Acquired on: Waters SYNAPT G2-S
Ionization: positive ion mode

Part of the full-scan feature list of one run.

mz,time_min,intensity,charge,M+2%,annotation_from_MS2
227.128,5.51,4.2e3,-,-,
328.212,5.59,1.5e4,1,-,
371.168,5.59,9.4e3,-,-,
276.160,5.65,2.1e4,-,-,C16H22NO3+
425.141,5.65,5.1e3,-,-,
125.097,5.73,1.2e4,-,-,
429.165,5.73,5.7e3,-,-,
369.152,5.79,1.9e4,-,-,
288.217,5.84,8.2e4,1,-,
365.192,5.84,2.0e4,-,-,
303.086,5.84,1.7e4,-,-,
267.122,5.84,1.3e4,-,-,
341.121,5.84,7.1e3,-,-,
298.201,5.84,5.7e3,-,-,
229.143,5.84,5.1e3,-,-,
330.228,5.92,2.8e5,1,4,
469.204,5.92,8.6e4,-,-,
450.176,5.92,8.2e4,-,-,C22H28NO9+
565.261,5.92,5.9e4,-,-,
295.206,5.92,1.7e4,-,-,
293.173,5.92,1.1e4,-,-,
269.136,5.92,9.0e3,-,-,
489.247,5.92,8.5e3,-,-,
235.170,5.92,7.3e3,-,-,
467.188,5.92,5.1e3,-,-,
411.201,5.92,4.8e3,-,-,
431.187,5.92,4.0e3,-,-,
463.157,5.98,2.9e4,-,-,
400.269,5.98,1.4e4,-,-,
477.173,5.98,1.2e4,-,-,
247.133,5.98,1.2e4,-,-,
151.076,5.98,1.0e4,-,-,
372.238,5.98,7.8e3,-,-,
472.158,5.98,7.0e3,-,-,
203.107,5.98,5.9e3,-,-,
201.128,5.98,5.8e3,-,-,
435.161,5.98,5.8e3,-,-,
165.091,5.98,4.9e3,-,-,
281.137,5.98,4.6e3,-,-,
187.112,5.98,4.1e3,-,-,
245.117,5.98,3.9e3,-,-,
310.202,6.07,3.3e6,1,-,
251.128,6.07,8.4e4,1,-,
308.186,6.07,4.1e4,-,-,
273.110,6.07,2.5e4,1,-,
332.183,6.07,2.1e4,1,-,
501.230,6.07,1.6e4,-,-,
385.147,6.07,1.4e4,-,-,
157.050,6.07,1.2e4,-,-,
204.087,6.07,1.0e4,-,-,
131.086,6.07,8.8e3,-,-,
401.177,6.07,5.8e3,-,-,
464.191,6.12,7.2e5,-,-,
300.217,6.12,4.2e5,1,-,C16H30NO4+
347.222,6.12,1.4e5,-,-,C21H31O4+
563.246,6.12,1.2e5,-,-,
145.066,6.12,7.0e4,-,-,
329.211,6.12,6.8e4,-,-,
247.094,6.12,2.7e4,-,-,
455.188,6.12,2.3e4,1,-,
115.055,6.12,1.5e4,-,-,
317.211,6.12,9.8e3,-,-,
299.201,6.12,9.8e3,-,-,
314.222,6.12,7.8e3,-,-,
207.102,6.12,7.5e3,-,-,
117.071,6.12,7.4e3,-,-,
269.190,6.12,5.7e3,-,-,
471.219,6.12,5.4e3,-,-,
161.097,6.12,5.4e3,-,-,
121.065,6.12,5.2e3,-,-,
287.201,6.12,5.2e3,-,-,
560.306,6.12,4.7e3,-,-,
472.223,6.12,4.6e3,-,-,
499.215,6.12,4.4e3,-,-,
139.112,6.12,4.1e3,-,-,
457.204,6.21,2.1e5,1,-,
374.254,6.21,1.7e4,-,-,
223.170,6.21,1.7e4,-,-,
291.120,6.21,1.0e4,-,-,
205.159,6.21,8.7e3,-,-,
455.225,6.21,7.9e3,-,-,
527.247,6.21,7.6e3,-,-,
479.186,6.21,6.2e3,-,-,
449.178,6.21,5.3e3,-,-,
356.243,6.27,5.3e4,-,-,
411.163,6.27,5.0e4,1,-,
398.254,6.27,2.3e4,-,-,
490.264,6.27,2.3e4,-,-,
297.168,6.27,2.0e4,1,-,
235.132,6.27,1.4e4,-,-,
281.173,6.27,9.6e3,-,-,
349.237,6.27,7.7e3,-,-,
372.274,6.27,6.7e3,-,-,
195.139,6.27,5.7e3,-,-,
133.102,6.27,4.8e3,-,-,
187.149,6.27,4.3e3,-,-,
310.202,6.33,3.2e6,1,-,
288.160,6.33,1.9e5,1,-,
358.259,6.33,1.6e5,1,-,
365.121,6.33,1.5e5,1,-,
285.182,6.33,5.0e4,-,-,
486.173,6.33,3.9e4,1,-,
382.259,6.33,2.2e4,-,-,
505.241,6.33,1.8e4,1,-,
121.102,6.33,1.8e4,-,-,
149.097,6.33,1.4e4,-,-,
189.089,6.33,1.4e4,-,-,
493.168,6.33,1.3e4,-,-,
271.206,6.33,9.8e3,-,-,
409.147,6.33,9.5e3,1,-,
203.071,6.33,9.0e3,-,-,
354.228,6.33,8.7e3,-,-,
253.196,6.33,8.0e3,-,-,
342.228,6.33,6.8e3,-,-,
167.107,6.33,6.8e3,-,-,
165.091,6.33,5.9e3,-,-,
130.051,6.33,4.1e3,-,-,
204.087,6.41,1.3e4,-,-,
349.199,6.41,1.2e4,-,-,
413.178,6.41,1.0e4,-,-,
275.128,6.41,6.6e3,-,-,
430.295,6.41,5.3e3,-,-,
367.137,6.47,1.8e5,-,-,
336.217,6.47,7.8e4,-,-,
344.243,6.47,4.1e4,1,-,
199.022,6.47,3.6e4,-,-,
293.136,6.47,2.1e4,-,-,
453.173,6.47,1.7e4,1,-,
351.141,6.47,1.2e4,-,-,
549.267,6.47,9.5e3,-,-,
490.207,6.47,9.0e3,1,-,
237.148,6.47,8.9e3,-,-,
389.120,6.47,8.1e3,-,-,
191.106,6.47,7.8e3,-,-,
147.080,6.47,6.5e3,-,-,
181.087,6.47,6.3e3,-,-,
123.117,6.47,6.2e3,-,-,
119.087,6.47,6.0e3,-,-,
355.137,6.47,5.6e3,-,-,
481.204,6.47,5.5e3,-,-,
314.176,6.47,5.2e3,-,-,
305.174,6.47,5.2e3,-,-,
323.183,6.47,4.4e3,-,-,
351.215,6.47,4.2e3,-,-,
247.170,6.47,4.2e3,-,-,
302.233,6.55,1.3e5,1,-,
153.128,6.55,7.2e4,-,-,
135.118,6.55,4.4e4,-,-,
529.262,6.55,3.0e4,1,-,
437.178,6.55,1.9e4,1,-,
414.300,6.55,1.0e4,-,-,
400.269,6.55,9.3e3,-,-,
319.163,6.55,8.2e3,-,-,
107.086,6.55,7.5e3,-,-,
261.147,6.55,7.2e3,-,-,
239.164,6.55,7.2e3,-,-,
415.192,6.55,7.0e3,-,-,
425.179,6.55,6.2e3,-,-,
412.284,6.55,6.2e3,-,-,
277.216,6.55,5.2e3,-,-,
109.102,6.55,5.0e3,-,-,
143.088,6.55,4.2e3,-,-,
312.217,6.61,6.6e5,1,-,
354.101,6.61,1.0e5,-,-,C16H20NO6S+
274.144,6.61,5.1e4,-,-,C16H20NO3+
296.126,6.61,3.0e4,1,-,
253.143,6.61,2.2e4,1,-,
353.157,6.61,5.3e3,-,-,
553.262,6.61,4.5e3,-,-,
314.233,6.69,2.9e6,1,-,
356.244,6.69,2.0e5,1,-,
255.160,6.69,7.7e4,-,-,
277.142,6.69,1.2e4,-,-,
219.175,6.69,8.6e3,-,-,
326.233,6.69,7.5e3,-,-,
591.315,6.69,6.5e3,-,-,
338.233,6.75,1.1e5,-,-,
459.220,6.75,2.9e4,-,-,
204.087,6.75,2.7e4,1,-,
138.056,6.75,2.3e4,-,-,
299.197,6.75,2.1e4,1,-,
355.264,6.75,1.4e4,1,-,
451.194,6.75,1.0e4,1,-,
453.209,6.75,9.8e3,1,-,
616.346,6.75,8.9e3,-,-,
379.246,6.75,8.2e3,-,-,
149.097,6.75,7.8e3,-,-,
295.151,6.75,6.8e3,-,-,
483.220,6.75,5.5e3,-,-,
342.174,6.75,5.4e3,-,-,
358.259,6.81,1.3e6,-,-,
257.158,6.81,8.3e4,-,-,
389.269,6.81,3.0e4,-,-,
371.258,6.81,2.1e4,-,-,
561.342,6.81,2.1e4,-,-,
321.169,6.81,1.6e4,-,-,
355.173,6.81,1.6e4,-,-,
439.194,6.81,1.5e4,1,-,
589.298,6.81,1.0e4,-,-,
357.279,6.81,7.4e3,-,-,
373.274,6.81,7.0e3,1,-,
435.199,6.81,5.2e3,-,-,
441.210,6.89,9.3e4,1,-,
535.288,6.89,9.2e4,-,-,C27H44NaO9+
257.227,6.89,6.5e4,-,-,
485.235,6.89,3.2e4,1,-,
369.153,6.89,2.7e4,-,-,
317.252,6.89,1.5e4,-,-,
161.133,6.89,1.3e4,-,-,
179.144,6.89,1.3e4,-,-,
265.179,6.89,1.1e4,-,-,
300.160,6.89,1.0e4,-,-,
137.133,6.89,9.7e3,-,-,
648.336,6.89,8.7e3,-,-,
189.164,6.89,6.4e3,-,-,
279.158,6.89,5.3e3,-,-,
207.175,6.89,5.0e3,-,-,
409.221,6.89,4.1e3,-,-,
322.142,6.89,4.0e3,-,-,
175.149,6.89,3.9e3,-,-,
467.152,6.95,2.4e5,-,-,
209.118,6.95,1.6e5,-,-,C12H17O3+
328.249,6.95,9.3e4,1,-,
414.300,6.95,4.6e4,1,-,
291.121,6.95,3.0e4,-,-,
251.128,6.95,1.8e4,-,-,
393.152,6.95,1.8e4,-,-,
303.170,6.95,1.5e4,-,-,
233.191,6.95,9.9e3,-,-,
223.133,6.95,5.1e3,-,-,
261.110,6.95,4.7e3,-,-,
651.370,6.95,4.6e3,-,-,
340.249,7.03,1.2e5,-,-,
489.246,7.03,9.4e4,-,-,
255.211,7.03,6.8e4,-,-,C19H27+
437.215,7.03,5.3e4,1,-,
341.250,7.03,5.1e4,-,-,
479.225,7.03,2.5e4,-,-,
413.178,7.03,2.2e4,-,-,
273.222,7.03,1.7e4,-,-,
523.250,7.03,8.5e3,-,-,
203.180,7.03,7.2e3,-,-,
487.251,7.03,6.9e3,-,-,
384.274,7.03,6.3e3,1,-,
367.138,7.03,5.5e3,-,-,
215.180,7.03,4.9e3,-,-,
199.149,7.03,4.9e3,-,-,
455.225,7.03,4.7e3,-,-,
145.102,7.03,4.4e3,-,-,
159.117,7.03,4.1e3,-,-,
313.213,7.09,1.7e4,-,-,
395.168,7.09,1.5e4,-,-,
511.251,7.09,1.5e4,-,-,
344.189,7.09,5.6e3,-,-,
377.230,7.09,5.4e3,-,-,
301.216,7.09,4.3e3,-,-,
342.264,7.23,6.9e4,1,-,
513.266,7.23,4.2e4,1,-,
443.225,7.23,1.8e4,-,-,
279.232,7.23,8.7e3,-,-,
261.147,7.23,5.8e3,-,-,
591.313,7.29,1.8e4,-,-,
357.279,7.29,1.7e4,1,-,
455.225,7.29,1.3e4,1,-,
437.214,7.42,2.0e4,-,-,
419.203,7.42,6.4e3,1,-,
449.250,7.56,9.4e3,1,-,
493.276,7.56,8.8e3,1,-,
405.224,7.56,6.9e3,-,-,
469.240,7.56,6.6e3,-,-,
537.304,7.56,6.4e3,1,-,
209.118,7.64,2.9e5,-,-,
421.219,7.89,4.0e3,-,-,
285.204,7.97,7.3e3,-,-,
307.188,8.10,4.8e3,-,-,
360.244,8.16,8.9e3,-,-,
365.136,8.63,2.5e4,-,-,
610.356,8.69,2.5e4,-,-,
615.346,8.69,1.1e4,-,-,
600.671,8.69,5.3e3,3,-,
771.459,8.77,7.3e4,-,-,
522.304,8.77,7.1e4,-,-,
793.472,8.77,5.9e4,-,-,
779.446,8.77,4.0e4,-,-,
565.995,8.77,3.1e4,3,-,
527.294,8.77,3.1e4,3,-,
727.433,8.77,3.0e4,2,-,
757.432,8.77,2.9e4,2,-,
542.303,8.77,2.8e4,-,-,
556.644,8.77,2.5e4,3,-,
580.670,8.77,1.7e4,3,-,
512.619,8.77,1.6e4,-,-,
571.654,8.77,1.4e4,-,-,
837.497,8.77,1.3e4,-,-,
845.486,8.77,1.0e4,-,-,
335.126,8.77,7.4e3,-,-,
579.019,8.77,7.1e3,3,-,
585.995,8.77,6.4e3,-,-,
661.394,8.83,1.1e5,1,-,
683.406,8.83,1.0e5,2,-,
705.420,8.83,6.7e4,1,-,
669.381,8.83,4.9e4,-,-,
680.928,8.83,4.3e4,-,-,
713.406,8.83,3.3e4,-,-,
647.367,8.83,2.8e4,1,-,
617.368,8.83,2.3e4,1,-,
478.277,8.83,1.8e4,-,-,
640.383,8.83,1.7e4,-,-,
735.420,8.83,1.6e4,-,-,
492.953,8.83,1.3e4,-,-,
725.456,8.83,1.2e4,-,-,
625.857,8.83,6.3e3,-,-,
667.403,8.83,6.2e3,-,-,
529.316,8.91,6.3e4,1,-,
573.343,8.91,2.7e4,-,-,
485.290,8.91,2.3e4,2,-,
581.329,8.91,1.1e4,-,-,
595.856,8.91,7.1e3,2,-,
603.341,8.91,5.2e3,1,-,
815.511,8.96,1.2e5,-,-,
771.485,8.96,5.8e4,-,-,
595.381,9.05,8.4e4,-,-,
683.433,9.05,5.4e4,-,-,
551.355,9.05,3.8e4,-,-,
727.460,9.05,1.9e4,1,-,
699.407,9.05,1.6e4,-,-,
678.478,9.05,1.4e4,-,-,
743.433,9.05,6.5e3,-,-,
722.503,9.05,4.4e3,-,-,
463.303,9.10,1.2e4,-,-,
507.329,9.10,1.2e4,-,-,
419.277,9.10,1.0e4,-,-,
331.225,9.10,7.6e3,-,-,
350.267,9.10,4.8e3,-,-,
297.240,9.30,1.3e4,-,-,
443.334,9.30,8.4e3,1,-,
341.267,9.38,1.2e4,1,-,
399.308,9.38,6.8e3,-,-,
385.292,9.38,5.6e3,-,-,
327.229,9.52,5.0e3,-,-,
311.256,9.58,6.8e4,1,-,
355.282,9.58,2.5e4,1,-,
256.264,9.58,1.4e4,-,-,
144.103,9.58,4.2e3,1,-,
487.359,9.64,8.0e3,-,-,
337.235,9.64,6.1e3,-,-,
170.097,9.72,6.0e3,-,-,
325.271,9.86,1.2e4,1,-,
369.298,9.86,4.4e3,1,-,
550.628,10.00,1.3e4,1,-,
284.295,10.19,4.4e3,-,-,
359.240,10.47,6.3e3,-,-,
413.266,10.66,4.1e4,1,-,
429.240,10.66,2.6e4,1,-,
393.298,10.72,7.4e3,-,-,
173.079,10.80,7.5e3,-,-,
338.342,10.94,1.0e4,-,-,
441.297,11.19,7.9e3,1,-,
457.271,11.19,5.3e3,1,12,
610.183,12.41,1.8e4,1,41,
631.112,12.41,5.9e3,-,-,
632.114,12.41,4.0e3,-,-,
217.105,12.55,7.5e3,1,-,
229.141,12.61,5.3e3,-,-,
537.355,12.61,3.9e3,-,-,
124.088,12.69,1.7e4,-,-,
556.644,12.83,4.5e3,3,-,
605.299,12.83,4.1e3,3,-,
684.202,12.88,5.7e3,1,45,
705.131,12.88,4.8e3,1,49,
551.321,12.88,4.0e3,3,-,
701.409,13.02,4.4e3,-,-,
742.363,13.08,4.4e3,2,-,
764.375,13.08,4.3e3,2,-,
756.388,13.08,4.2e3,2,-,
786.387,13.08,4.1e3,2,-,
720.349,13.16,4.6e3,2,-,
712.363,13.16,4.6e3,2,-,
698.336,13.16,4.1e3,1,-,
734.375,13.16,4.0e3,2,-,
226.952,13.22,1.3e4,-,-,
242.926,13.22,1.1e4,-,-,
158.965,13.22,5.7e3,-,-,
446.887,13.22,5.2e3,-,-,
467.205,13.22,5.2e3,1,-,
258.900,13.22,4.6e3,-,-,
430.913,13.30,5.9e3,-,-,
230.141,13.30,4.8e3,-,-,
247.167,13.36,9.6e3,-,-,
118.087,13.36,6.8e3,-,-,
140.069,13.36,4.0e3,-,-,
115.965,13.42,9.8e3,-,-,
125.987,13.42,8.5e3,-,-,
131.931,13.50,4.0e3,-,-,
113.964,13.69,1.8e4,1,-,
137.988,13.83,1.2e4,1,-,
